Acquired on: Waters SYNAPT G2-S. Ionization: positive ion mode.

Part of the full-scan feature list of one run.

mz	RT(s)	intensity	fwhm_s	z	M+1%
272.1963	38	9.1e2	17	-	-
259.1289	42	1.5e3	13	-	-
290.0083	42	1.2e3	17	-	-
103.0390	46	1.7e3	24	-	-
158.9970	51	1.0e3	17	-	-
163.9696	51	7.9e2	20	-	-
185.0412	51	6.9e2	17	-	-
279.0386	51	6.0e2	20	-	-
131.9300	51	4.6e2	33	-	-
205.9868	54	1.5e3	12	-	-
174.9687	54	1.2e3	15	-	-
155.9743	54	9.7e2	15	-	-
114.9474	54	7.3e2	28	-	-
127.9557	54	5.8e2	15	-	-
124.9557	54	5.4e2	28	-	-
540.0761	54	5.3e2	12	-	-
205.0010	54	4.6e2	17	-	-
204.9791	54	4.6e2	15	-	-
193.9301	54	4.4e2	40	-	-
265.0224	54	4.3e2	25	-	-
280.0950	54	4.3e2	44	-	-
144.9571	54	4.2e2	20	-	-
130.0858	59	1.9e3	24	-	-
219.0175	59	1.7e3	15	-	-
671.1992	59	1.3e3	20	-	-
110.9755	59	1.2e3	15	-	-
184.0589	59	6.8e2	37	-	-
187.9770	59	5.1e2	20	-	-
100.9906	59	4.9e2	20	-	-
213.1229	63	1.1e3	15	-	-
131.9506	63	8.7e2	56	-	-
239.9383	63	2.5e2	33	-	-
249.9787	66	1.7e3	25	-	-
174.9920	66	1.7e3	24	-	-
191.9724	66	1.7e3	15	-	-
262.9857	66	1.7e3	20	-	-
313.0514	66	1.5e3	16	-	-
431.1401	66	1.1e3	16	-	-
135.0299	66	1.0e3	15	-	-
321.9985	66	9.3e2	15	-	-
208.9760	66	9.1e2	15	-	-
122.0240	71	1.3e3	16	-	-
136.0400	71	8.1e2	13	-	-
153.0658	71	8.1e2	20	-	-
593.1952	71	5.9e2	28	-	-
309.0811	71	4.1e2	36	-	-
171.0630	71	2.9e2	28	-	-
209.9278	74	1.2e3	65	-	-
329.0850	74	1.0e3	16	-	-
145.0497	74	7.4e2	20	-	-
261.0578	74	5.8e2	41	-	-
136.9312	74	5.1e2	68	-	-
312.0993	74	3.9e2	21	-	-
124.9916	74	3.5e2	20	-	-
141.9825	74	3.5e2	21	-	-
166.0491	74	3.1e2	28	-	-
333.0990	74	2.0e2	36	-	-
234.8626	74	1.8e2	28	-	-
143.0012	74	1.7e2	23	-	-
188.0705	79	1.9e3	25	-	-
212.1283	79	1.3e3	21	-	-
179.9167	79	6.6e2	61	-	-
249.1521	79	6.4e2	20	-	-
248.0561	79	4.6e2	20	-	-
383.2134	79	3.7e2	32	-	-
156.9614	79	2.0e2	32	-	-
456.2070	83	1.6e3	20	-	-
210.1120	83	1.0e3	20	-	-
181.9329	83	9.4e2	53	-	-
220.0823	83	8.6e2	25	-	-
228.1232	83	6.5e2	20	-	-
286.9207	83	5.7e2	36	-	-
264.9334	83	4.6e2	48	-	-
270.9069	83	4.6e2	45	-	-
347.0649	83	4.2e2	21	-	-
174.1115	83	3.0e2	36	-	-
110.0092	83	1.9e2	32	-	-
151.9222	87	2.0e3	56	-	-
243.0467	87	1.6e3	32	-	-
618.2583	87	1.5e3	20	1	23
144.0657	87	1.2e3	20	-	-
600.2487	87	8.8e2	15	-	-
478.1068	87	5.5e2	20	-	-
325.0562	87	5.5e2	40	-	-
255.8779	87	4.7e2	36	-	-
149.9071	87	4.3e2	97	-	-
150.9146	87	4.1e2	45	-	-
101.9400	87	3.7e2	48	-	-
296.9049	87	3.6e2	36	-	-
273.8923	87	3.4e2	25	-	-
188.9382	87	3.3e2	36	-	-
244.0757	87	3.1e2	23	-	-
193.1313	87	2.7e2	41	-	-
191.9406	91	1.1e3	76	-	-
250.8995	91	1.1e3	45	-	-
214.0837	91	1.0e3	20	-	-
246.1320	91	9.9e2	36	-	-
290.1166	91	9.2e2	25	-	-
223.9070	91	8.7e2	85	-	-
111.0208	91	7.2e2	20	-	-
193.9173	91	4.1e2	32	-	-
273.8888	91	4.0e2	40	-	-
222.9589	91	3.9e2	49	-	-
341.0309	91	2.9e2	36	-	-
266.9141	91	2.7e2	33	-	-
230.8902	91	2.1e2	32	-	-
210.9288	91	2.0e2	23	-	-
558.0901	91	2.0e2	16	-	-
173.9311	91	1.9e2	33	-	-
172.0968	94	1.4e3	28	-	-
192.9485	94	9.7e2	90	-	-
243.9660	94	8.6e2	28	-	-
309.9368	94	5.8e2	48	-	-
237.9357	94	4.3e2	36	-	-
235.0480	94	3.9e2	23	-	-
314.0830	94	3.9e2	36	-	-
269.9072	94	3.7e2	28	-	-
116.9752	94	2.7e2	53	-	-
101.9646	94	2.4e2	15	-	-
169.0340	94	2.2e2	20	-	-
374.1079	94	1.7e2	23	-	-
342.1847	94	1.5e2	23	-	-
244.6026	99	1.8e3	16	-	-
245.8939	99	1.4e3	40	-	-
262.8571	99	4.2e2	36	-	-
293.9491	99	4.0e2	15	-	-
209.9418	99	3.6e2	28	-	-
177.9010	99	3.3e2	23	-	-
182.9967	99	3.2e2	28	-	-
194.1175	102	1.2e3	28	-	-
148.1121	102	1.0e3	16	-	-
149.0233	102	4.7e2	53	-	-
135.9927	102	4.2e2	41	-	-
227.8842	102	4.1e2	41	-	-
100.9325	102	3.7e2	45	-	-
150.0556	102	3.6e2	28	-	-
138.9909	102	3.1e2	56	-	-
217.8589	102	2.1e2	28	-	-
158.1179	107	1.4e3	20	-	-
119.0352	107	6.6e2	20	-	-
309.0824	107	4.9e2	28	-	-
213.9229	107	4.7e2	45	-	-
234.9420	107	2.7e2	28	-	-
178.1228	107	2.7e2	20	-	-
472.1802	111	1.8e3	20	-	-
202.1073	111	1.6e3	13	-	-
144.0468	111	1.4e3	20	-	-
184.0966	111	1.2e3	17	-	-
279.0756	111	9.4e2	15	-	-
231.0833	111	8.9e2	21	-	-
262.1081	111	7.5e2	28	-	-
208.0954	111	5.1e2	25	-	-
181.0718	111	2.9e2	28	-	-
142.0867	111	2.2e2	16	-	-
186.1056	116	1.4e3	20	-	-
130.0650	116	1.3e3	15	-	-
279.0951	116	1.2e3	45	-	-
245.0609	116	1.1e3	20	-	-
117.0572	116	1.1e3	12	-	-
267.1338	116	1.1e3	20	-	-
230.0988	116	1.1e3	24	-	-
185.0982	116	9.5e2	12	-	-
233.0687	116	9.3e2	28	-	-
152.0713	116	5.4e2	28	-	-
282.2219	116	2.8e2	65	-	-
201.0731	119	6.9e2	28	-	-
157.0831	119	6.5e2	24	-	-
189.0426	119	6.2e2	25	-	-
195.1224	123	1.9e3	28	-	-
244.1180	123	9.9e2	25	-	-
526.2949	123	9.4e2	15	-	-
112.1123	123	6.9e2	25	-	-
594.3314	123	4.3e2	20	-	-
538.3148	123	3.8e2	32	-	-
114.0916	127	1.0e3	15	-	-
182.0805	127	6.4e2	49	-	-
643.2873	127	5.9e2	25	-	-
361.2739	127	4.4e2	32	-	-
174.1275	131	1.8e3	29	-	-
726.3794	131	5.3e2	32	-	-
590.3434	131	2.8e2	29	-	-
223.0942	136	1.3e3	17	-	-
564.3290	136	7.3e2	32	-	-
566.3420	136	6.2e2	29	-	-
580.3601	136	5.6e2	53	-	-
662.3603	136	4.9e2	24	-	-
131.0705	139	1.1e3	24	-	-
420.1865	139	7.7e2	32	-	-
606.3763	139	5.2e2	45	-	-
603.2913	139	4.0e2	25	-	-
184.0735	139	3.2e2	65	-	-
333.1494	144	1.1e3	20	-	-
229.1044	144	6.7e2	25	-	-
313.2730	144	5.9e2	45	-	-
102.0133	144	5.8e2	82	-	-
171.0997	148	1.0e3	20	-	-
219.1235	148	5.4e2	29	-	-
676.3853	148	4.2e2	20	-	-
333.0982	148	4.1e2	60	-	-
704.4097	148	4.0e2	65	-	-
341.3046	148	3.8e2	77	-	-
620.3539	148	3.7e2	45	-	-
782.5650	148	3.4e2	48	1	60
177.1275	156	3.7e2	28	-	-
101.9646	156	2.5e2	68	-	-
425.3258	156	2.4e2	25	-	-
565.2831	159	1.9e3	13	-	-
314.0833	159	5.1e2	57	-	-
269.9109	159	5.0e2	89	-	-
152.0704	159	4.1e2	32	-	-
830.5154	159	3.1e2	45	-	-
149.0237	159	3.1e2	68	-	-
207.0994	164	7.1e2	28	-	-
111.9686	164	6.5e2	32	-	-
187.1262	164	5.2e2	145	-	-
166.9589	164	3.6e2	124	-	-
555.3005	164	2.1e2	25	-	-
108.0805	168	1.5e3	13	-	-
251.1257	168	9.6e2	17	-	-
740.5180	168	3.1e2	21	-	-
790.5362	168	3.0e2	52	-	-
122.0966	168	2.9e2	25	-	-
237.9371	168	2.7e2	25	-	-
194.1167	172	1.9e3	23	-	-
609.3091	172	1.6e3	12	-	-
135.0446	176	4.1e2	23	-	-
215.0896	176	3.5e2	33	-	-
309.0824	176	3.4e2	109	-	-
758.5593	176	3.3e2	36	-	-
220.9347	176	3.1e2	45	-	-
279.8638	176	3.0e2	40	-	-
846.5104	176	2.5e2	20	-	-
287.1470	179	5.5e2	25	-	-
193.9164	179	4.3e2	41	-	-
138.0553	179	2.5e2	23	-	-
146.0598	179	2.2e2	45	-	-
383.2119	179	2.1e2	16	-	-
178.1233	184	3.8e2	73	-	-
413.2088	184	3.5e2	20	-	-
295.1517	184	3.3e2	53	-	-
325.0560	184	3.1e2	76	-	-
760.5888	184	2.6e2	33	-	-
264.9329	184	1.9e2	40	-	-
307.1522	184	1.8e2	32	-	-
124.9561	188	4.4e2	109	-	-
237.1718	188	3.3e2	33	-	-
257.0998	188	2.7e2	32	-	-
582.3334	188	2.6e2	36	-	-
119.0890	188	2.5e2	56	-	-
158.0029	188	2.2e2	41	-	-
112.9560	192	1.5e3	242	-	-
806.5672	192	6.3e2	52	-	-
282.2239	192	4.0e2	48	-	-
792.5518	192	3.7e2	41	-	-
848.5290	192	2.5e2	88	-	-
110.9770	192	2.1e2	36	-	-
138.9897	196	4.8e2	45	-	-
566.3460	196	2.9e2	60	-	-
808.5783	196	2.5e2	68	-	-
201.0738	196	2.0e2	28	-	-
435.2195	201	7.1e2	33	-	-
429.2397	201	4.1e2	97	-	-
209.0784	201	3.4e2	33	-	-
790.5449	201	2.7e2	41	-	-
100.5110	201	2.6e2	36	-	-
804.5018	201	1.8e2	60	-	-
623.5052	201	1.6e2	45	-	-
271.1516	204	9.8e2	16	-	-
243.1202	204	6.0e2	28	-	-
768.5587	204	4.4e2	68	-	-
780.5563	204	3.2e2	43	-	-
201.8862	204	2.8e2	53	-	-
213.8881	204	2.7e2	117	-	-
285.8817	204	2.5e2	140	-	-
293.1353	204	1.9e2	25	-	-
812.5096	204	1.6e2	35	-	-
314.0872	208	4.9e2	40	-	-
191.9328	208	3.3e2	28	-	-
141.9355	208	3.2e2	65	-	-
237.9371	208	3.1e2	35	-	-
219.9290	208	2.7e2	65	-	-
257.0626	212	9.4e2	28	-	-
807.5684	212	4.2e2	182	-	-
270.9090	212	3.6e2	132	-	-
199.1802	216	5.0e2	48	-	-
301.1176	216	3.6e2	48	-	-
144.9919	216	2.8e2	149	-	-
195.1209	216	2.5e2	41	-	-
251.9019	216	1.9e2	40	-	-
181.0472	221	9.8e2	20	-	-
192.9460	221	7.2e2	25	-	-
457.2328	221	4.7e2	32	-	-
125.9643	221	3.2e2	109	-	-
100.9326	221	2.5e2	65	-	-
245.0991	221	2.4e2	25	-	-
846.5111	221	2.4e2	25	-	-
141.0709	221	2.0e2	93	-	-
256.0820	221	2.0e2	36	-	-
652.4113	224	1.4e3	16	-	-
766.5329	224	3.7e2	109	1	49
249.1071	224	2.3e2	25	-	-
369.3509	229	2.8e2	40	-	-
196.9125	232	7.1e2	132	-	-
270.9053	232	3.0e2	43	-	-
265.1411	232	2.7e2	48	-	-
786.4987	232	2.5e2	64	-	-
806.5623	236	6.3e2	25	-	-
138.9640	236	4.0e2	73	-	-
214.9184	236	3.9e2	61	-	-
262.8579	236	3.6e2	64	-	-
780.5564	236	3.0e2	53	-	-
716.5224	236	2.5e2	35	-	-
741.5226	236	2.3e2	28	-	-
269.1373	236	1.7e2	33	-	-
393.2031	240	2.0e2	28	-	-
479.7473	244	4.5e2	21	-	-
150.9146	244	3.0e2	93	-	-
247.8920	244	2.8e2	121	-	-
383.2105	244	2.3e2	28	-	-
830.5245	244	2.0e2	56	-	-
105.9538	244	1.9e2	32	-	-
192.9385	244	1.6e2	51	-	-
195.0991	249	1.4e3	16	-	-
275.8904	249	2.5e2	28	-	-
220.9328	249	2.4e2	44	-	-
234.9430	249	2.2e2	56	-	-
152.9213	249	2.1e2	64	-	-
313.8826	249	2.0e2	32	-	-
217.8597	249	1.9e2	53	-	-
102.0138	252	3.6e2	36	-	-
130.0081	252	2.5e2	109	-	-
769.5524	252	2.3e2	51	-	-
191.9404	257	1.3e3	221	-	-
257.1359	257	1.1e3	25	-	-
114.9646	257	4.2e2	141	-	-
149.0236	257	3.5e2	28	-	-
199.0939	257	3.2e2	23	-	-
215.0888	257	2.7e2	108	-	-
608.3873	257	2.6e2	36	-	-
237.1693	257	2.4e2	56	-	-
613.3458	257	2.1e2	44	-	-
447.1712	257	2.0e2	40	-	-
128.9711	257	1.6e2	28	-	-
205.0829	260	4.5e2	12	-	-
255.1197	260	3.8e2	16	-	-
133.0643	260	3.4e2	76	-	-
177.1278	260	3.3e2	48	-	-
765.5195	260	2.7e2	33	-	-
224.1289	260	1.2e2	40	-	-
208.9437	264	1.7e3	192	-	-
117.9348	264	1.3e3	238	-	-
184.8850	264	6.8e2	145	-	-
161.0964	264	5.5e2	28	-	-
119.0892	264	2.8e2	36	-	-
227.8840	264	2.8e2	121	-	-
790.5334	264	2.6e2	64	-	-
181.0717	264	2.4e2	71	-	-
221.0781	264	2.0e2	36	-	-
133.9119	269	3.5e2	117	-	-
131.9310	269	2.1e2	32	-	-
101.9644	269	1.8e2	48	-	-
363.8623	269	1.7e2	28	-	-
158.9615	272	1.3e3	217	-	-
501.7588	272	4.0e2	53	-	-
205.0603	272	3.3e2	28	-	-
209.9387	272	3.0e2	20	-	-
246.8945	272	2.9e2	96	-	-
197.0458	272	2.0e2	20	-	-
583.3300	277	1.9e3	12	-	-
191.9317	277	3.2e2	64	-	-
197.9161	277	3.1e2	56	-	-
830.5137	277	3.1e2	51	-	-
280.0968	277	2.7e2	141	-	-
192.9303	277	2.5e2	64	-	-
218.1075	277	1.5e2	69	-	-
127.9696	277	1.4e2	32	-	-
271.1517	280	2.3e2	15	-	-
264.9335	280	2.2e2	45	-	-
149.0595	285	9.7e2	12	-	-
806.5608	285	3.9e2	33	-	-
335.1829	285	3.5e2	36	-	-
288.9208	285	3.4e2	71	-	-
105.0332	285	3.1e2	60	-	-
250.9544	285	2.9e2	101	-	-
124.9648	285	2.8e2	116	-	-
768.5432	285	2.6e2	32	-	-
201.0730	285	1.9e2	32	-	-
501.2584	288	6.7e2	43	-	-
269.9115	288	5.6e2	64	-	-
150.9148	288	4.2e2	25	-	-
392.1886	288	3.2e2	12	-	-
273.8892	288	1.9e2	36	-	-
185.9272	288	1.9e2	28	-	-
251.9010	288	1.8e2	40	-	-
210.9362	288	1.5e2	41	-	-
172.9770	292	8.5e2	180	-	-
223.0939	292	5.6e2	15	-	-
703.5739	292	2.9e2	119	-	-
275.8870	292	2.6e2	51	-	-
177.9571	292	2.5e2	15	-	-
